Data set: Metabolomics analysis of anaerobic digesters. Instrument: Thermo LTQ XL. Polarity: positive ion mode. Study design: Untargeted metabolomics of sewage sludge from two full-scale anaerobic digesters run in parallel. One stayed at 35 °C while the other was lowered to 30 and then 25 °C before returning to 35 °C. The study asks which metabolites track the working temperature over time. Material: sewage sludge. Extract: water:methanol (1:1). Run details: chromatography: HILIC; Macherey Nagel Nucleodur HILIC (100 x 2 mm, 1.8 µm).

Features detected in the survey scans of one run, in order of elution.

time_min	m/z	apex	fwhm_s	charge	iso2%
7.84	281.116	1.2e4	19	-	-
7.84	165.115	1.1e4	20	-	-
7.84	741.467	8.9e3	7	-	-
7.85	79.989	3.5e5	35	-	-
7.87	192.141	4.9e4	13	1	-
7.87	120.966	1.8e4	6	-	-
7.87	370.735	1.0e4	6	-	-
7.88	379.248	3.6e4	11	2	-
7.88	344.254	3.6e4	18	1	-
7.88	114.091	2.2e4	9	-	-
7.88	740.464	2.0e4	14	-	-
7.88	336.192	1.2e4	10	-	-
7.88	111.091	1.1e4	13	-	-
7.90	202.180	1.8e4	14	-	-
7.91	326.067	1.6e4	42	-	-
7.91	338.752	1.1e4	11	-	-
7.91	232.190	1.1e4	21	-	-
7.94	79.989	3.6e5	10	-	-
7.94	64.015	2.8e5	22	-	-
7.94	165.109	2.4e5	9	1	-
7.94	102.074	2.5e4	11	-	-
7.94	178.125	1.9e4	16	-	-
7.94	146.980	1.2e4	17	-	-
7.94	358.287	1.1e4	8	-	-
7.94	225.134	9.6e3	19	-	-
7.94	360.738	9.3e3	7	-	-
7.94	83.060	8.9e3	21	-	-
7.96	60.044	3.6e5	8	-	-
7.96	265.154	2.9e4	9	-	-
7.96	360.765	1.5e4	4	-	-
7.96	189.032	1.2e4	17	-	-
7.96	88.112	1.2e4	4	-	-
7.96	553.207	8.9e3	17	-	-
7.96	286.097	8.5e3	4	-	-
7.97	401.262	5.9e4	9	2	-
7.97	263.142	3.4e4	19	-	-
7.97	114.091	1.9e4	13	-	-
7.97	411.726	1.6e4	17	2	-
7.97	288.118	1.4e4	7	-	-
7.97	289.112	1.3e4	25	-	-
7.97	609.176	1.2e4	9	-	-
7.97	309.098	9.4e3	21	-	-
7.97	160.108	9.0e3	4	-	-
7.99	286.107	3.0e4	14	-	-
7.99	59.061	2.1e4	5	-	-
7.99	392.748	1.3e4	14	-	-
7.99	784.491	1.2e4	7	-	-
8.02	380.301	1.9e4	9	-	-
8.02	370.295	1.4e4	40	-	-
8.03	178.122	1.9e4	22	-	-
8.03	268.097	1.7e4	28	-	-
8.03	475.325	1.7e4	17	-	-
8.03	267.134	1.3e4	17	-	-
8.03	382.778	1.2e4	8	-	-
8.03	286.126	9.8e3	10	-	-
8.05	165.109	2.7e5	8	-	-
8.05	178.125	1.6e4	5	-	-
8.05	500.380	1.6e4	12	-	-
8.05	146.093	1.6e4	14	-	-
8.05	95.060	1.4e4	13	-	-
8.05	454.346	1.3e4	13	-	-
8.05	334.274	8.5e3	6	-	-
8.06	306.264	1.3e4	10	-	-
8.06	404.791	1.2e4	4	-	-
8.08	245.186	3.3e5	13	1	-
8.08	472.316	1.2e5	7	2	-
8.08	453.343	1.1e5	10	2	-
8.08	164.106	6.9e4	6	-	-
8.08	423.275	5.6e4	10	-	-
8.08	412.778	3.2e4	7	-	-
8.08	402.313	2.9e4	5	-	-
8.08	295.165	2.3e4	24	-	-
8.08	483.312	1.4e4	5	-	-
8.08	366.202	1.4e4	21	-	-
8.08	442.327	1.0e4	7	-	-
8.08	105.042	9.7e3	36	-	-
8.08	391.284	9.3e3	9	-	-
8.09	433.739	1.9e4	17	2	-
8.09	178.125	1.5e4	5	-	-
8.09	150.094	1.1e4	45	-	-
8.11	212.086	1.4e4	32	-	-
8.11	158.997	1.2e4	6	-	-
8.11	104.107	9.5e3	8	-	-
8.12	60.044	3.5e5	6	-	-
8.12	109.076	2.3e4	6	-	-
8.12	423.776	2.3e4	15	-	-
8.12	139.094	1.5e4	4	-	-
8.12	153.090	1.1e4	14	-	-
8.12	304.248	8.9e3	11	-	-
8.12	402.815	8.3e3	13	-	-
8.14	121.064	6.1e4	4	-	-
8.14	326.068	1.2e4	20	-	-
8.15	424.327	2.9e4	5	2	-
8.15	434.791	2.4e4	6	2	-
8.15	100.112	2.1e4	10	-	-
8.15	415.292	1.6e4	11	-	-
8.15	458.297	1.3e4	13	-	-
8.15	83.060	1.3e4	7	-	-
8.15	200.139	9.1e3	39	-	-
8.17	109.076	2.1e4	20	-	-
8.17	111.091	8.8e3	16	-	-
8.17	352.065	8.3e3	9	-	-
8.18	64.015	2.5e5	7	-	-
8.18	268.098	2.6e4	10	-	-
8.18	445.789	1.9e4	14	2	-
8.18	455.753	1.4e4	14	-	-
8.18	449.216	1.1e4	49	-	-
8.18	289.112	8.1e3	5	-	-
8.20	177.102	2.4e4	4	-	-
8.20	446.339	2.4e4	9	2	-
8.20	316.223	2.3e4	14	-	-
8.20	325.073	2.2e4	37	-	-
8.20	281.149	7.8e3	12	-	-
8.21	164.106	8.9e4	6	-	-
8.21	456.804	2.6e4	4	-	-
8.21	370.998	2.5e4	8	-	-
8.23	60.044	3.6e5	4	-	-
8.23	79.989	3.5e5	18	-	-
8.23	165.109	2.9e5	13	-	-
8.23	445.288	3.9e4	16	-	-
8.23	330.239	2.6e4	11	-	-
8.23	288.117	2.1e4	14	-	-
8.23	614.429	2.0e4	4	-	-
8.23	409.259	1.6e4	23	2	-
8.23	212.087	1.6e4	40	-	-
8.23	242.087	1.4e4	30	-	-
8.23	419.724	1.2e4	12	-	-
8.23	167.110	1.1e4	19	-	-
8.23	441.737	9.4e3	11	-	-
8.23	463.823	9.3e3	5	-	-
8.23	355.024	8.5e3	11	-	-
8.24	333.042	1.2e5	18	1	-
8.24	350.068	5.5e4	20	-	-
8.24	202.180	5.2e4	11	-	-
8.24	237.123	2.2e4	7	-	-
8.24	293.127	9.8e3	23	-	-
8.24	382.028	8.3e3	4	-	-
8.26	478.817	2.9e4	4	-	-
8.26	468.352	2.5e4	8	-	-
8.26	114.091	2.1e4	21	-	-
8.26	467.803	1.7e4	19	-	-
8.26	326.067	1.3e4	10	-	-
8.26	166.116	1.3e4	26	-	-
8.26	289.113	1.3e4	14	-	-
8.26	470.830	1.1e4	10	-	-
8.26	59.061	1.1e4	10	-	-
8.26	585.910	9.2e3	9	-	-
8.27	118.086	5.0e4	41	-	-
8.27	266.157	1.9e4	80	-	-
8.27	253.085	1.8e4	39	-	-
8.27	468.355	1.5e4	7	-	-
8.27	222.152	8.3e3	11	-	-
8.27	441.307	8.2e3	11	-	-
8.27	471.809	7.9e3	13	-	-
8.29	123.090	1.9e4	4	-	-
8.29	247.209	9.6e3	9	-	-
8.30	467.301	3.9e4	12	-	-
8.30	585.408	1.6e4	14	-	-
8.30	422.267	1.2e4	9	-	-
8.30	685.486	9.3e3	13	-	-
8.32	60.044	3.5e5	4	-	-
8.32	490.365	2.6e4	6	-	-
8.32	431.272	2.0e4	22	-	-
8.32	477.765	1.8e4	14	2	-
8.32	346.234	1.6e4	18	-	-
8.32	166.114	1.4e4	26	-	-
8.32	286.098	1.1e4	12	-	-
8.32	478.818	9.1e3	11	-	-
8.33	556.387	1.4e4	15	2	-
8.33	330.264	1.3e4	6	-	-
8.33	485.835	1.1e4	9	-	-
8.33	515.835	1.0e4	8	-	-
8.35	60.044	2.7e5	4	-	-
8.35	120.966	2.3e4	9	-	-
8.36	164.107	6.0e4	14	-	-
8.36	192.141	5.6e4	21	-	-
8.36	205.097	4.4e4	9	-	-
8.36	286.121	2.6e4	32	-	-
8.36	269.100	1.2e4	17	-	-
8.36	431.774	8.8e3	12	-	-
8.38	489.314	4.6e4	12	1	-
8.38	500.830	2.4e4	7	2	-
8.38	522.843	1.4e4	13	2	-
8.38	492.843	9.6e3	8	-	-
8.39	453.787	1.1e4	17	-	-
8.39	514.855	1.0e4	6	-	-
8.39	164.123	9.2e3	14	-	-
8.39	188.070	8.0e3	14	-	-
8.41	306.264	1.1e4	25	-	-
8.41	538.351	1.0e4	6	-	-
8.41	537.849	8.5e3	5	-	-
8.42	231.170	2.3e5	14	1	-
8.42	235.074	5.3e4	43	-	-
8.42	527.366	2.6e4	4	2	-
8.42	489.816	2.2e4	11	2	-
8.42	512.881	1.0e4	5	-	-
8.42	649.415	1.0e4	13	-	-
8.42	126.127	9.0e3	9	-	-
8.42	97.076	8.5e3	9	-	-
8.43	64.015	3.3e5	4	-	-
